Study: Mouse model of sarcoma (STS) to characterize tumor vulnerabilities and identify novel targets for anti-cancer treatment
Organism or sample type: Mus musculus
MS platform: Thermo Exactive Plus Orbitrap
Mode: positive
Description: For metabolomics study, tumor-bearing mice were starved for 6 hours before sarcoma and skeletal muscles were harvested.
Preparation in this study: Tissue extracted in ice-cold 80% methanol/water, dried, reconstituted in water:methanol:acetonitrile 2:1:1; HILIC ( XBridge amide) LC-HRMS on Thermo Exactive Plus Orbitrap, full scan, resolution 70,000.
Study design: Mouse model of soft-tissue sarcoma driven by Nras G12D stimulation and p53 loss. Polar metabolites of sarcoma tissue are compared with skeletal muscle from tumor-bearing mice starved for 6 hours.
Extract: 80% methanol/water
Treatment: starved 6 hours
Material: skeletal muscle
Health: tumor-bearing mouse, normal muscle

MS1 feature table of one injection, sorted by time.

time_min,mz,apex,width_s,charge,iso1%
5.30,185.115,2.0e4,56,-,-
5.32,114.066,4.2e5,14,-,-
5.32,114.091,3.0e5,20,-,-
5.32,821.588,1.4e5,56,-,-
5.32,774.543,1.3e5,44,1,52
5.32,796.525,9.9e4,56,-,-
5.32,156.150,7.7e4,11,-,-
5.32,280.155,2.3e4,11,-,-
5.32,809.649,1.9e4,9,-,-
5.35,792.589,4.4e5,73,1,48
5.35,759.644,7.6e4,50,1,27
5.35,189.641,6.0e4,50,-,-
5.35,296.145,3.3e4,172,-,-
5.35,178.036,3.2e4,174,-,-
5.35,342.337,2.9e4,7,-,-
5.35,81.289,2.9e4,6,-,-
5.35,101.060,2.8e4,11,-,-
5.35,189.892,2.7e4,50,-,-
5.35,784.644,2.1e4,7,-,-
5.35,307.044,2.0e4,16,-,-
5.35,760.632,1.8e4,7,-,-
5.37,781.555,1.4e5,66,-,-
5.37,87.175,1.1e5,13,-,-
5.37,387.220,6.6e4,60,2,65
5.37,138.043,5.9e4,23,-,-
5.40,316.212,2.6e4,28,-,-
5.40,457.277,2.1e4,18,-,-
5.42,251.126,2.4e4,11,-,-
5.44,86.951,4.3e5,17,-,-
5.44,758.496,1.4e5,46,-,-
5.44,291.070,6.4e4,23,-,-
5.44,87.287,5.5e4,16,-,-
5.44,797.528,5.3e4,55,1,48
5.44,758.476,4.6e4,24,-,-
5.44,81.289,3.1e4,6,-,-
5.44,174.128,2.8e4,117,-,-
5.44,433.782,2.5e4,43,-,-
5.47,820.584,2.4e5,52,-,-
5.47,818.606,9.2e4,58,1,52
5.47,767.541,5.1e4,56,-,-
